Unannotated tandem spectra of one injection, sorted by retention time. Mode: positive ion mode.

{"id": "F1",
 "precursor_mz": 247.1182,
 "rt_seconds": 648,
 "mz": [67.0531, 79.0530, 83.0484, 84.0512, 91.0543, 93.0693, 105.0687, 107.0862, 109.0638, 117.0701, 119.0854, 121.0637, 129.0702, 131.0857, 133.1007, 135.0762, 145.0656, 145.0987, 149.0583, 149.0956, 150.0997, 159.0799],
 "h": [5.1, 6.8, 100.0, 8.2, 16.2, 11.5, 16.8, 10.6, 7.9, 13.5, 8.5, 8.0, 6.1, 7.8, 4.6, 8.7, 7.7, 4.6, 4.7, 77.7, 9.1, 4.4]}

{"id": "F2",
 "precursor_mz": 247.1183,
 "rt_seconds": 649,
 "mz": [77.0383, 79.0529, 81.0699, 83.0483, 84.0512, 91.0539, 93.0703, 97.0287, 105.0696, 107.0859, 109.0647, 115.0510, 117.0687, 119.0851, 121.0642, 131.0848, 135.0792, 143.0843, 145.0641, 149.0952, 150.0983, 159.0792],
 "h": [5.3, 7.5, 4.5, 100.0, 6.5, 15.4, 9.9, 4.2, 12.4, 10.6, 8.4, 4.3, 12.8, 6.3, 7.6, 8.5, 5.5, 5.3, 7.3, 85.5, 10.7, 5.3]}

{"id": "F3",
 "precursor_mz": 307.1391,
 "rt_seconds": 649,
 "mz": [83.0483, 84.0513, 91.0539, 93.0696, 105.0690, 107.0843, 117.0689, 119.0831, 121.0646, 131.0840, 135.0807, 145.0636, 147.0791, 149.0954, 150.0986, 159.0784, 159.1140, 163.0739, 183.1150, 191.0710, 201.1269, 247.1319],
 "h": [88.0, 5.4, 4.0, 4.2, 4.4, 4.5, 3.8, 4.4, 3.6, 5.3, 4.6, 6.6, 4.0, 100.0, 10.9, 3.9, 2.8, 3.9, 3.2, 3.6, 3.9, 18.9]}

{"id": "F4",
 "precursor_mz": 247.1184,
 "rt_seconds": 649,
 "mz": [77.0371, 79.0530, 83.0483, 84.0517, 91.0537, 93.0698, 95.0489, 105.0691, 107.0853, 109.0655, 117.0701, 119.0851, 121.0643, 121.0982, 131.0851, 132.0915, 135.0798, 143.0853, 145.0638, 145.0968, 149.0954, 150.0992],
 "h": [5.1, 9.2, 100.0, 5.2, 17.5, 16.0, 4.8, 17.2, 10.5, 8.9, 12.1, 8.0, 10.2, 4.7, 9.7, 4.3, 7.1, 4.9, 7.1, 4.5, 98.7, 9.9]}

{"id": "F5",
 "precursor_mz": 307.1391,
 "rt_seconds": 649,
 "mz": [83.0486, 84.0514, 91.0537, 93.0696, 105.0701, 107.0853, 117.0691, 119.0848, 121.0637, 131.0860, 135.0781, 145.0645, 147.0804, 149.0601, 149.0955, 150.0994, 159.0802, 163.0746, 191.0699, 201.1270, 247.1311, 248.1363],
 "h": [79.4, 4.9, 3.3, 3.9, 3.5, 4.6, 3.7, 3.8, 3.4, 4.2, 4.0, 5.8, 4.6, 3.8, 100.0, 9.9, 3.5, 3.6, 3.7, 4.2, 16.1, 3.4]}

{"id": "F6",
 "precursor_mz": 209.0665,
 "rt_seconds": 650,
 "mz": [77.0366, 79.0549, 81.0321, 83.0481, 91.0531, 97.0273, 107.0855, 111.0451, 115.0563, 117.0706, 118.0722, 119.0839, 121.0641, 125.0219, 127.0387, 128.0628, 135.0777, 145.0670, 146.0825, 147.0798, 149.0629, 163.0768],
 "h": [6.8, 19.3, 100.0, 43.8, 53.7, 14.8, 22.4, 54.4, 20.6, 46.7, 7.2, 25.9, 7.5, 16.4, 20.6, 9.3, 11.7, 35.2, 7.1, 12.1, 9.2, 9.1]}

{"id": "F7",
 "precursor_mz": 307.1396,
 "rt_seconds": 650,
 "mz": [83.0485, 84.0517, 91.0537, 93.0692, 105.0698, 107.0853, 117.0698, 119.0846, 121.0643, 131.0850, 135.0798, 145.0643, 147.0797, 149.0605, 149.0955, 150.0991, 159.0808, 159.1150, 163.0747, 191.0692, 201.1266, 247.1322],
 "h": [83.5, 4.6, 3.3, 4.9, 4.4, 4.8, 3.5, 3.7, 3.3, 4.2, 3.9, 4.9, 5.3, 3.8, 100.0, 11.3, 3.9, 3.1, 3.4, 3.7, 3.2, 17.1]}

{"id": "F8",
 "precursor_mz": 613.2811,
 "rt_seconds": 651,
 "mz": [83.0485, 147.0791, 149.0954, 191.0704, 209.0813, 229.1220, 247.1318, 248.1349, 265.1405, 307.1524, 308.1541],
 "h": [12.1, 2.4, 10.3, 6.6, 12.9, 5.1, 100.0, 16.0, 3.6, 18.8, 3.8]}

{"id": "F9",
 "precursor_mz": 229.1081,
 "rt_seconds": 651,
 "mz": [83.0484, 84.0513, 91.0510, 93.0674, 105.0664, 117.0732, 119.0868, 129.0672, 130.0741, 131.0874, 141.0744, 143.0812, 144.0905, 153.0649, 155.0808, 156.0855, 168.0915, 169.1019, 173.0947, 183.1187, 185.1771, 201.1363],
 "h": [100.0, 8.2, 6.2, 5.1, 8.8, 6.4, 7.8, 6.3, 5.1, 13.0, 11.8, 9.7, 5.7, 11.4, 6.0, 9.2, 12.3, 9.2, 5.0, 14.7, 5.7, 4.9]}

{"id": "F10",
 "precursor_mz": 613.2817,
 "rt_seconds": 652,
 "mz": [83.0484, 147.0799, 149.0952, 191.0703, 209.0797, 229.1212, 247.1319, 248.1353, 265.1406, 307.1533, 308.1581],
 "h": [10.3, 2.2, 10.4, 5.7, 14.1, 4.9, 100.0, 16.4, 3.9, 17.9, 2.8]}

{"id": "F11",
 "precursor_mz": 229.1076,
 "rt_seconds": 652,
 "mz": [79.0559, 81.0670, 83.0483, 84.0512, 105.0686, 117.0688, 120.1053, 128.0650, 131.0870, 142.0746, 143.0884, 145.0637, 145.1021, 153.0686, 155.0805, 156.0916, 159.0817, 168.0943, 169.0989, 183.1223, 196.0972, 211.1104],
 "h": [5.8, 6.6, 100.0, 8.9, 11.2, 8.5, 6.5, 7.1, 7.8, 7.8, 9.9, 7.8, 6.6, 13.7, 10.4, 5.9, 8.8, 9.9, 6.1, 17.1, 14.4, 7.9]}

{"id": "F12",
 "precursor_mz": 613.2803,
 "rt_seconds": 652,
 "mz": [83.0481, 149.0956, 191.0697, 209.0795, 229.1226, 247.1316, 248.1349, 265.1401, 307.1537, 308.1545],
 "h": [11.2, 10.6, 5.9, 15.4, 5.1, 100.0, 15.3, 4.2, 18.0, 3.3]}

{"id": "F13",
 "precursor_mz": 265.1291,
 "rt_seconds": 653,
 "mz": [69.0723, 81.0327, 83.0486, 93.0707, 105.0678, 107.0835, 109.1033, 117.0744, 119.0866, 127.0379, 143.0828, 145.0586, 147.0766, 149.0587, 149.0938, 163.1094, 167.1042, 183.1157, 191.0892, 219.1868],
 "h": [4.5, 52.4, 100.0, 3.7, 12.0, 7.7, 6.0, 6.1, 4.2, 9.4, 3.5, 4.2, 6.3, 6.8, 24.7, 10.7, 3.5, 4.1, 3.7, 3.6]}

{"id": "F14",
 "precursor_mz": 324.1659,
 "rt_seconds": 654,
 "mz": [83.0482, 84.0515, 93.0696, 119.0835, 121.0649, 121.0984, 135.0793, 145.0638, 147.0783, 149.0953, 150.0986, 159.0807, 163.0759, 173.0580, 173.1328, 183.1167, 191.0676, 201.1252, 209.0785, 229.1203, 247.1317, 248.1351],
 "h": [69.9, 4.2, 3.4, 4.0, 2.8, 3.4, 2.9, 5.4, 6.9, 100.0, 10.8, 3.7, 3.9, 2.8, 2.9, 2.9, 7.0, 5.5, 5.0, 2.9, 46.8, 6.9]}

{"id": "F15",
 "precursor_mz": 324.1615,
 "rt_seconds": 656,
 "mz": [83.0484, 84.0529, 93.0698, 97.0277, 119.0876, 135.0812, 145.0637, 147.0780, 149.0605, 149.0953, 150.0973, 159.0796, 159.1158, 163.0752, 183.1140, 191.0699, 201.1246, 209.0762, 247.1322, 248.1336],
 "h": [100.0, 3.5, 2.4, 2.5, 2.2, 2.2, 2.7, 3.2, 3.2, 68.1, 8.5, 2.3, 2.2, 2.5, 2.1, 5.4, 3.8, 3.3, 26.2, 4.6]}

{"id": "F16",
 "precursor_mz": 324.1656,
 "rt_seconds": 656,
 "mz": [83.0487, 84.0521, 147.0795, 149.0950, 150.0997, 191.0703, 247.1323, 248.1348],
 "h": [100.0, 6.5, 2.4, 35.1, 3.5, 2.3, 16.3, 2.8]}

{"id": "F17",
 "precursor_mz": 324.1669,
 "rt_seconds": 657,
 "mz": [83.0487, 84.0519, 149.0957, 247.1307],
 "h": [100.0, 5.1, 19.4, 10.4]}

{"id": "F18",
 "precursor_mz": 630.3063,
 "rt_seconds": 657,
 "mz": [83.0483, 84.0539, 209.0765, 247.1330, 248.1341, 307.1517, 308.1549, 324.1830],
 "h": [100.0, 7.2, 3.7, 71.1, 14.5, 20.6, 3.6, 8.5]}

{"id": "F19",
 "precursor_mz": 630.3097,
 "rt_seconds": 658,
 "mz": [83.0487, 84.0522, 247.1313, 248.1344, 265.1419, 307.1576, 308.1522, 324.1796],
 "h": [100.0, 4.0, 78.9, 11.6, 3.1, 12.2, 2.9, 11.7]}

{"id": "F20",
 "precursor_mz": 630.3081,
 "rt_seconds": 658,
 "mz": [83.0483, 84.0513, 247.1332, 248.1340, 249.1387, 307.1519, 324.1811],
 "h": [100.0, 3.7, 64.1, 11.0, 2.0, 14.3, 8.5]}

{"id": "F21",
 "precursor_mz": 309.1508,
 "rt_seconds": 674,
 "mz": [79.0523, 83.0491, 84.0490, 91.0509, 93.0656, 105.0703, 107.0906, 136.0863, 137.1007, 147.0803, 149.0953, 151.0742, 159.0755, 163.0818, 189.0920, 247.1281],
 "h": [5.4, 100.0, 7.3, 12.9, 6.9, 6.1, 12.1, 5.9, 6.0, 10.6, 26.1, 23.1, 5.1, 7.0, 6.9, 7.8]}

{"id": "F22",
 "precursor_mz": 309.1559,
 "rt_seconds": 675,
 "mz": [67.0634, 69.0751, 83.0489, 84.0512, 93.0717, 95.0928, 98.0602, 105.0692, 107.0833, 119.0863, 121.0992, 133.0624, 143.0767, 147.0758, 149.0959, 150.1048, 151.0760, 152.0784, 161.0944, 176.0863, 247.1280, 249.1492],
 "h": [8.0, 8.8, 100.0, 16.7, 5.9, 9.3, 6.0, 19.8, 12.8, 8.7, 5.4, 10.9, 7.9, 5.8, 47.2, 5.3, 29.9, 10.7, 5.8, 5.1, 9.3, 10.4]}

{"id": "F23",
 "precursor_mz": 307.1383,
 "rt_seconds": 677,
 "mz": [83.0490, 84.0575, 93.0691, 95.0859, 97.0275, 105.0679, 106.0755, 107.0846, 117.0722, 121.0632, 121.1059, 125.0220, 133.0627, 145.0640, 147.0782, 149.0942, 150.0967, 151.0791, 163.0761, 191.0701, 247.1312, 249.1484],
 "h": [100.0, 6.8, 6.4, 5.0, 5.3, 12.8, 5.6, 6.4, 9.5, 6.2, 5.5, 5.7, 6.4, 7.1, 9.7, 77.1, 12.8, 6.9, 5.0, 8.3, 19.3, 5.3]}

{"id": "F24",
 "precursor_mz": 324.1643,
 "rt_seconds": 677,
 "mz": [83.0493, 105.0643, 107.0842, 111.0435, 117.0754, 119.0879, 121.0615, 125.0239, 127.0403, 135.0845, 145.0650, 147.0803, 148.0817, 149.0952, 151.0753, 163.0722, 164.0806, 191.0698, 192.0710, 209.0809, 210.0797, 247.1279],
 "h": [67.9, 4.8, 6.8, 27.2, 5.5, 7.2, 7.4, 15.6, 13.4, 15.0, 20.4, 26.7, 6.1, 26.4, 5.6, 23.9, 7.3, 63.2, 8.5, 100.0, 10.0, 16.9]}

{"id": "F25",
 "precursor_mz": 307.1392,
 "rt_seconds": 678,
 "mz": [83.0481, 93.0728, 105.0713, 111.0437, 121.0657, 131.0877, 133.0689, 135.0811, 143.0842, 145.0659, 147.0777, 149.0559, 149.0959, 150.1003, 151.0748, 157.0935, 159.0969, 173.0598, 191.0642, 201.1372, 209.0770, 247.1298],
 "h": [100.0, 4.6, 7.4, 5.0, 4.8, 5.3, 6.8, 5.4, 12.1, 8.9, 5.0, 5.7, 77.8, 12.9, 11.3, 4.5, 7.0, 6.0, 12.4, 5.0, 10.9, 15.3]}

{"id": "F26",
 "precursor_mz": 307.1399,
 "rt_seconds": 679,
 "mz": [83.0481, 84.0527, 93.0657, 105.0700, 107.0481, 107.0845, 109.0245, 109.0660, 117.0687, 121.0634, 121.1026, 128.0407, 145.0650, 147.0909, 149.0953, 150.0960, 151.0734, 163.0802, 191.0668, 247.1300, 248.1331, 249.1521],
 "h": [100.0, 5.3, 6.1, 6.5, 4.0, 7.5, 3.9, 6.2, 4.6, 4.9, 4.5, 4.8, 7.6, 5.6, 62.2, 11.8, 9.9, 6.1, 8.6, 10.2, 4.6, 6.5]}

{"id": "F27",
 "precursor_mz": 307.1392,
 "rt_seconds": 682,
 "mz": [83.0485, 84.0508, 91.0545, 93.0682, 105.0705, 107.0882, 119.0837, 121.0626, 121.0996, 131.0835, 135.0796, 145.0611, 149.0957, 150.0963, 151.0719, 159.0784, 159.1141, 183.1155, 209.0785, 229.1184, 247.1348, 248.1350],
 "h": [100.0, 6.5, 6.7, 5.2, 7.4, 4.7, 4.4, 4.3, 4.8, 4.1, 4.3, 7.3, 89.3, 9.2, 5.4, 5.3, 4.5, 5.4, 3.6, 3.7, 14.2, 4.7]}

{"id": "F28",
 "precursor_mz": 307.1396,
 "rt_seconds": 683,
 "mz": [83.0485, 84.0521, 91.0529, 93.0698, 97.0291, 105.0690, 107.0860, 117.0688, 119.0846, 121.0662, 121.1008, 131.0865, 135.0819, 145.0629, 147.0803, 149.0955, 150.0983, 163.0762, 191.0681, 201.1267, 247.1328, 248.1360],
 "h": [79.2, 4.0, 3.5, 5.1, 3.8, 4.3, 4.8, 5.5, 5.0, 3.1, 3.1, 3.8, 3.0, 7.3, 4.3, 100.0, 15.5, 4.4, 4.1, 4.0, 17.6, 3.6]}

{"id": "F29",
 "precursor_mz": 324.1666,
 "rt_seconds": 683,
 "mz": [83.0485, 84.0531, 93.0688, 97.0272, 119.0854, 135.0801, 145.0639, 147.0804, 149.0563, 149.0954, 150.0992, 159.0813, 163.0755, 163.1143, 173.1320, 183.1153, 187.1090, 191.0690, 201.1247, 209.0822, 247.1305, 248.1333],
 "h": [77.4, 4.0, 3.0, 3.4, 3.3, 3.8, 4.9, 7.2, 3.3, 100.0, 11.8, 6.1, 4.1, 3.9, 3.6, 4.8, 2.9, 6.0, 4.7, 5.4, 43.2, 7.2]}

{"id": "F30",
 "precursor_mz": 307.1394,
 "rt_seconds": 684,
 "mz": [83.0485, 84.0523, 91.0548, 93.0691, 97.0290, 105.0694, 107.0848, 117.0692, 119.0846, 131.0847, 135.0798, 145.0636, 147.0801, 149.0959, 150.0995, 159.0790, 159.1158, 163.0741, 191.0682, 201.1263, 247.1320, 248.1367],
 "h": [78.3, 6.0, 3.6, 4.4, 3.3, 4.5, 6.0, 3.9, 4.5, 3.8, 4.6, 5.4, 5.3, 100.0, 11.9, 3.5, 3.3, 3.5, 4.6, 3.8, 17.8, 3.1]}

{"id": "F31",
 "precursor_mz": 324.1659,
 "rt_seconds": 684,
 "mz": [83.0485, 84.0541, 93.0692, 105.0680, 107.0866, 119.0848, 121.1005, 135.0793, 145.0637, 147.0790, 149.0957, 150.0979, 159.0784, 163.0768, 173.1316, 183.1149, 191.0686, 201.1287, 209.0816, 229.1208, 247.1315, 248.1340],
 "h": [69.7, 3.3, 3.3, 2.8, 2.8, 3.8, 2.7, 3.7, 5.4, 5.2, 100.0, 9.1, 3.6, 2.8, 2.8, 4.4, 7.3, 4.1, 4.7, 3.3, 41.7, 9.3]}

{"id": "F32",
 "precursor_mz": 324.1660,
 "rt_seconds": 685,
 "mz": [83.0486, 84.0531, 93.0682, 97.0277, 119.0848, 131.0851, 135.0810, 145.0653, 147.0808, 149.0604, 149.0955, 150.1000, 159.0772, 159.1162, 163.0760, 173.1336, 191.0692, 201.1263, 209.0789, 229.1232, 247.1335, 248.1357],
 "h": [69.2, 3.0, 3.0, 3.4, 3.3, 3.7, 3.0, 4.0, 5.7, 4.7, 100.0, 8.8, 3.6, 3.3, 3.4, 3.1, 5.7, 5.2, 4.4, 4.5, 40.9, 8.0]}

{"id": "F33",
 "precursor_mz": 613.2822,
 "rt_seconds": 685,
 "mz": [83.0488, 147.0805, 149.0956, 191.0699, 209.0807, 229.1224, 247.1323, 248.1362, 265.1431, 307.1536, 308.1550],
 "h": [11.5, 2.4, 10.4, 5.9, 13.9, 5.8, 100.0, 17.9, 3.7, 15.1, 2.6]}

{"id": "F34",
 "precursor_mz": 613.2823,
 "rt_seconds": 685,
 "mz": [83.0484, 147.0808, 149.0958, 191.0692, 209.0805, 229.1222, 247.1320, 248.1360, 265.1436, 307.1533, 308.1552],
 "h": [10.3, 2.2, 10.6, 6.3, 12.8, 4.8, 100.0, 15.9, 3.8, 14.5, 2.6]}

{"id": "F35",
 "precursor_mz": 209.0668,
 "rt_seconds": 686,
 "mz": [77.0391, 79.0527, 80.0622, 81.0318, 83.0500, 91.0544, 93.0679, 97.0275, 103.0546, 105.0679, 107.0844, 111.0433, 115.0534, 117.0696, 119.0848, 121.0603, 125.0232, 127.0387, 135.0818, 145.0640, 147.0773, 163.0704],
 "h": [9.9, 16.7, 9.5, 100.0, 37.1, 35.2, 14.7, 22.5, 10.3, 28.4, 19.2, 48.1, 23.1, 50.0, 12.3, 12.9, 27.7, 16.3, 13.8, 48.9, 16.8, 14.3]}

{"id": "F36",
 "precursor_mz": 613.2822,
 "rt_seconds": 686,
 "mz": [83.0485, 149.0955, 191.0697, 209.0798, 229.1217, 247.1320, 248.1351, 265.1424, 307.1531, 308.1566],
 "h": [9.8, 11.3, 6.2, 14.1, 5.0, 100.0, 15.2, 3.7, 15.6, 2.7]}

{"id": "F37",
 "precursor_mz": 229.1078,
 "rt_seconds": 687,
 "mz": [83.0478, 84.0494, 91.0553, 105.0657, 117.0687, 131.0391, 131.0856, 141.0728, 142.0762, 143.0873, 145.0667, 153.0723, 155.0829, 167.0870, 168.0963, 169.0973, 173.0534, 178.0642, 183.1161, 184.1107, 187.0933, 196.0855],
 "h": [100.0, 8.8, 12.7, 8.8, 8.9, 6.1, 14.7, 13.7, 11.7, 9.4, 8.5, 7.7, 16.3, 6.8, 15.5, 23.0, 9.2, 7.4, 32.6, 8.0, 7.4, 10.1]}

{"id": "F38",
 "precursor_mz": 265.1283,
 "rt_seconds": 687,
 "mz": [81.0330, 83.0486, 84.0514, 91.0520, 93.0722, 105.0723, 107.0846, 109.0328, 109.0638, 117.0687, 127.0408, 131.0788, 143.1026, 145.0628, 147.0839, 149.0948, 155.0847, 159.1140, 163.0730, 163.1202, 173.0693, 201.1266],
 "h": [37.0, 100.0, 5.8, 5.2, 6.3, 3.7, 5.2, 5.1, 4.8, 6.3, 10.6, 4.9, 3.4, 3.9, 4.9, 27.0, 4.9, 3.4, 3.4, 5.0, 3.4, 6.7]}

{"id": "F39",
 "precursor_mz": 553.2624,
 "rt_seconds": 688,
 "mz": [83.0487, 84.0523, 147.0811, 149.0590, 149.0963, 191.0699, 209.0799, 229.1234, 247.1323, 248.1353, 265.1439, 307.1543],
 "h": [51.2, 3.6, 10.2, 4.3, 14.7, 5.3, 10.0, 4.8, 100.0, 16.8, 3.1, 8.3]}

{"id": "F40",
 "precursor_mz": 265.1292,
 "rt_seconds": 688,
 "mz": [79.0511, 81.0336, 83.0481, 84.0532, 93.0675, 105.0674, 107.0840, 109.0316, 109.0631, 111.0433, 119.0841, 121.0651, 127.0416, 135.0803, 147.0792, 149.0684, 149.0967, 159.1262, 163.0741, 168.0966, 201.1225, 202.1376],
 "h": [5.1, 31.6, 100.0, 4.3, 7.2, 6.2, 7.8, 3.2, 4.6, 3.6, 5.4, 4.9, 4.9, 6.0, 6.3, 4.8, 21.9, 4.2, 3.2, 3.4, 5.3, 3.2]}

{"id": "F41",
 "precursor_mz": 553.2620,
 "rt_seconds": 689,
 "mz": [83.0485, 84.0528, 147.0791, 149.0595, 149.0948, 191.0706, 209.0813, 229.1219, 247.1320, 248.1351, 265.1414, 307.1554],
 "h": [48.9, 2.6, 8.4, 3.3, 11.8, 5.4, 7.4, 4.0, 100.0, 17.2, 3.2, 8.3]}

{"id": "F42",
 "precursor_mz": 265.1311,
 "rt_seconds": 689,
 "mz": [81.0325, 83.0489, 84.0515, 91.0586, 93.0686, 107.0512, 109.0697, 110.0765, 117.0692, 119.0881, 121.0639, 127.0403, 141.0743, 145.1010, 149.0931, 159.1165, 160.0775, 165.1009, 191.0729, 201.1255, 203.1473, 208.1740],
 "h": [29.1, 100.0, 8.5, 4.8, 4.6, 4.8, 3.1, 3.1, 5.0, 4.0, 6.5, 14.9, 4.9, 4.4, 24.4, 3.7, 3.9, 4.9, 7.1, 3.9, 3.9, 4.7]}

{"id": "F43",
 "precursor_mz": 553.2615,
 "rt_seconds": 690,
 "mz": [83.0485, 84.0518, 147.0793, 149.0593, 149.0946, 191.0685, 209.0807, 229.1217, 247.1318, 248.1346, 265.1398, 307.1526],
 "h": [51.8, 3.5, 10.1, 3.9, 10.9, 5.6, 9.2, 3.5, 100.0, 16.7, 2.1, 9.2]}

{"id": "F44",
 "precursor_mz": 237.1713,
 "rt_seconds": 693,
 "mz": [69.0711, 71.0470, 79.0532, 81.0701, 83.0476, 91.0540, 93.0742, 95.0872, 99.0764, 105.0710, 107.0853, 109.0981, 119.0847, 121.1009, 123.1159, 133.1005, 135.1179, 145.0995, 147.1174, 151.1127, 159.1146, 161.1491],
 "h": [8.8, 11.3, 9.8, 26.5, 9.1, 15.1, 18.3, 9.0, 8.3, 39.1, 11.2, 11.0, 9.6, 31.6, 17.1, 100.0, 10.5, 15.5, 8.6, 26.6, 10.7, 7.0]}

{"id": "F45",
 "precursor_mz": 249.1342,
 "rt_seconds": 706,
 "mz": [67.0548, 69.0700, 79.0523, 81.0683, 83.0482, 84.0534, 85.0628, 91.0553, 93.0686, 95.0461, 95.0827, 99.0442, 105.0699, 107.0888, 109.1009, 117.0670, 119.0841, 121.0695, 133.0995, 145.1009, 149.0950, 150.0993],
 "h": [7.4, 18.3, 12.5, 14.1, 100.0, 7.4, 7.9, 16.6, 17.0, 11.3, 19.1, 13.0, 7.6, 8.6, 14.7, 12.8, 12.7, 13.4, 8.3, 15.1, 63.3, 15.8]}

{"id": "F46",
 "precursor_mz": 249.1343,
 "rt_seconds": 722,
 "mz": [67.0525, 79.0542, 83.0491, 84.0541, 91.0552, 93.0702, 95.0500, 105.0694, 107.0840, 111.0427, 119.0825, 119.1096, 121.1055, 131.0827, 133.1021, 145.0995, 147.0808, 149.0966, 150.0979, 151.0740, 175.0717, 193.1067],
 "h": [11.1, 7.3, 100.0, 8.9, 5.6, 8.1, 5.0, 8.5, 7.4, 18.0, 10.5, 5.0, 6.0, 4.1, 4.9, 5.0, 4.5, 15.1, 5.1, 4.6, 5.3, 4.1]}

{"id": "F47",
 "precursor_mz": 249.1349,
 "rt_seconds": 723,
 "mz": [67.0539, 79.0519, 81.0697, 83.0485, 84.0527, 91.0533, 93.0707, 95.0508, 95.0840, 105.0692, 107.0852, 109.0640, 109.1009, 111.0435, 117.0702, 119.0843, 121.0657, 121.0954, 147.0826, 149.0956, 151.0716, 157.0948],
 "h": [9.4, 5.1, 4.6, 100.0, 6.2, 6.8, 10.7, 4.3, 4.3, 6.1, 6.5, 3.8, 3.5, 18.5, 2.8, 12.2, 5.3, 3.0, 5.8, 10.6, 4.4, 3.0]}

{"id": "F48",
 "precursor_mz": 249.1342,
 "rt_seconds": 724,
 "mz": [67.0537, 79.0550, 81.0706, 83.0484, 84.0513, 91.0548, 93.0698, 95.0506, 95.0863, 105.0693, 107.0847, 109.0650, 111.0441, 119.0844, 121.0652, 121.0985, 123.0777, 131.0864, 147.0812, 149.0958, 151.0761, 193.0847],
 "h": [6.5, 4.3, 4.3, 100.0, 5.5, 9.4, 10.4, 5.6, 5.2, 10.1, 4.6, 3.7, 19.3, 14.5, 3.9, 3.9, 3.6, 4.3, 7.8, 7.8, 5.8, 3.8]}

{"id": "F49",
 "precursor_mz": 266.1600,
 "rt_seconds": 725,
 "mz": [67.0535, 81.0692, 83.0486, 84.0526, 93.0690, 95.0515, 95.0843, 105.0689, 107.0861, 111.0424, 119.0832, 121.0640, 121.1005, 123.0793, 131.0849, 133.0996, 147.0791, 149.0945, 151.0722, 165.0878, 175.0745, 193.0875],
 "h": [3.0, 3.2, 100.0, 5.0, 5.6, 6.9, 3.5, 7.8, 3.8, 16.5, 10.7, 2.7, 3.0, 3.3, 4.9, 3.1, 11.7, 6.0, 7.6, 3.2, 4.7, 3.4]}

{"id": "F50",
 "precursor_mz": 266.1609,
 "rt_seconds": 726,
 "mz": [67.0543, 83.0483, 84.0525, 91.0541, 93.0702, 95.0496, 95.0857, 105.0687, 107.0833, 109.0662, 109.0977, 111.0439, 119.0857, 121.0649, 121.0990, 147.0809, 149.0949, 151.0743, 161.0965, 165.0867, 175.0775, 193.0835],
 "h": [4.6, 100.0, 5.5, 4.1, 11.5, 5.7, 5.2, 5.9, 5.4, 3.2, 2.9, 20.4, 9.6, 4.4, 4.4, 11.0, 6.6, 5.8, 3.1, 3.7, 3.5, 4.3]}

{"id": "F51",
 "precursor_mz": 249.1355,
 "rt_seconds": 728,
 "mz": [67.0545, 79.0531, 81.0694, 83.0485, 84.0515, 91.0549, 93.0693, 95.0478, 105.0702, 107.0843, 109.0639, 109.1017, 111.0441, 119.0843, 121.1020, 129.0711, 133.0991, 145.0984, 147.0780, 149.0951, 151.0757, 165.0884],
 "h": [7.3, 5.8, 3.5, 100.0, 5.9, 8.3, 8.1, 5.6, 5.8, 4.3, 4.1, 3.2, 17.5, 11.2, 2.6, 2.3, 2.9, 3.3, 9.3, 8.5, 3.7, 3.6]}

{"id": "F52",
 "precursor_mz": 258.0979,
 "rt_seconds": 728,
 "mz": [91.0526, 118.0623, 124.0865, 130.0642, 130.1299, 131.0722, 144.0437, 146.0645, 147.0678, 156.0483, 174.0541, 175.0679, 192.0654],
 "h": [8.9, 5.5, 6.6, 53.6, 5.5, 5.3, 8.3, 8.3, 8.2, 10.2, 74.4, 6.8, 100.0]}

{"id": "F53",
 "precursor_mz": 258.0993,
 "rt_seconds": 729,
 "mz": [91.0541, 118.0633, 130.0646, 131.0665, 144.0459, 146.0581, 174.0528, 175.0604, 192.0663, 193.0654, 198.9923, 202.0522],
 "h": [4.8, 9.1, 64.3, 6.3, 7.0, 7.8, 100.0, 11.3, 79.1, 9.9, 5.7, 7.0]}

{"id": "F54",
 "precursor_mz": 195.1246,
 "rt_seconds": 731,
 "mz": [67.0542, 77.0395, 83.0118, 83.0489, 84.0495, 91.0499, 93.0692, 95.0824, 105.0692, 111.0784, 119.0870, 139.0731, 140.0759],
 "h": [6.4, 5.2, 15.8, 100.0, 6.6, 10.8, 33.4, 5.6, 4.2, 52.1, 6.3, 38.8, 5.0]}

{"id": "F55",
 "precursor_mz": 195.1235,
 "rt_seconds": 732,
 "mz": [67.0541, 77.0369, 83.0106, 83.0485, 84.0528, 91.0534, 93.0695, 95.0478, 105.0682, 111.0800, 112.0853, 139.0762],
 "h": [11.9, 8.4, 18.9, 100.0, 6.5, 4.8, 13.6, 3.5, 3.7, 48.6, 5.2, 29.3]}

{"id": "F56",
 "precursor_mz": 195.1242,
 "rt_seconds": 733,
 "mz": [67.0535, 77.0417, 79.0641, 83.0123, 83.0482, 83.0842, 84.0513, 91.0541, 93.0674, 94.0721, 95.0917, 111.0800, 112.0828, 135.1176, 139.0753],
 "h": [13.7, 4.2, 3.5, 32.8, 100.0, 5.3, 8.0, 7.7, 32.8, 3.7, 4.5, 78.0, 6.6, 3.6, 44.8]}

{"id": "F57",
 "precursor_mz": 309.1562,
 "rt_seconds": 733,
 "mz": [83.0490, 85.0655, 91.0566, 93.0676, 107.0867, 109.0632, 119.0880, 121.0588, 127.0334, 147.0814, 147.1116, 149.0939, 151.1114, 152.1143, 165.0843, 175.0788, 203.1409, 204.1461, 231.1374, 248.1371, 249.1468, 250.1617],
 "h": [6.8, 12.5, 3.2, 5.8, 3.1, 2.9, 8.9, 4.6, 3.8, 17.1, 6.0, 8.0, 100.0, 10.6, 6.3, 3.4, 5.6, 2.9, 7.3, 4.3, 17.1, 3.7]}

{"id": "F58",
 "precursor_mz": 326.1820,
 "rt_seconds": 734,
 "mz": [69.0648, 83.0494, 85.0632, 91.0557, 93.0703, 105.0691, 109.0635, 119.0859, 127.0325, 143.0892, 147.0767, 149.0665, 151.1103, 152.1138, 165.0887, 165.1303, 175.0747, 186.1360, 207.0981, 249.1484, 250.1487, 267.1539],
 "h": [2.5, 3.8, 20.6, 4.2, 2.5, 3.3, 4.3, 8.5, 2.6, 2.3, 15.1, 4.8, 100.0, 12.8, 3.9, 4.7, 3.8, 2.4, 3.5, 27.8, 5.1, 2.4]}

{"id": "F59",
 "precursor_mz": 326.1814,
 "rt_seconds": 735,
 "mz": [83.0481, 85.0631, 97.0257, 105.0682, 109.0672, 119.0850, 131.0841, 137.0985, 137.1317, 147.0787, 149.0585, 151.1098, 152.1169, 165.0998, 175.0788, 207.1046, 231.1358, 249.1467, 250.1532, 267.1678],
 "h": [4.7, 19.2, 2.1, 3.4, 2.4, 5.5, 2.9, 2.1, 2.4, 9.8, 2.2, 100.0, 7.0, 4.2, 2.9, 3.9, 6.6, 33.1, 7.1, 2.6]}

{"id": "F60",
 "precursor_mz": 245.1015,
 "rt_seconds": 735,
 "mz": [79.0533, 83.0482, 91.0547, 129.0721, 141.0739, 149.0970, 156.0911, 169.0625, 170.0648, 171.0820, 171.1150, 171.1690, 172.1147, 173.0931, 184.0873, 185.0586, 185.0994, 186.1015, 199.1097, 200.1148, 230.0954],
 "h": [9.6, 25.1, 12.5, 11.9, 5.5, 10.4, 15.1, 7.2, 5.2, 5.4, 22.2, 6.4, 7.6, 7.9, 70.5, 5.8, 16.3, 6.9, 100.0, 16.8, 7.8]}

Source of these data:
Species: Eremophila occidens
MS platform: micrOTOF-Q II
Phylogenetic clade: h10
Setting: eremean
Material: leaf extract
Title: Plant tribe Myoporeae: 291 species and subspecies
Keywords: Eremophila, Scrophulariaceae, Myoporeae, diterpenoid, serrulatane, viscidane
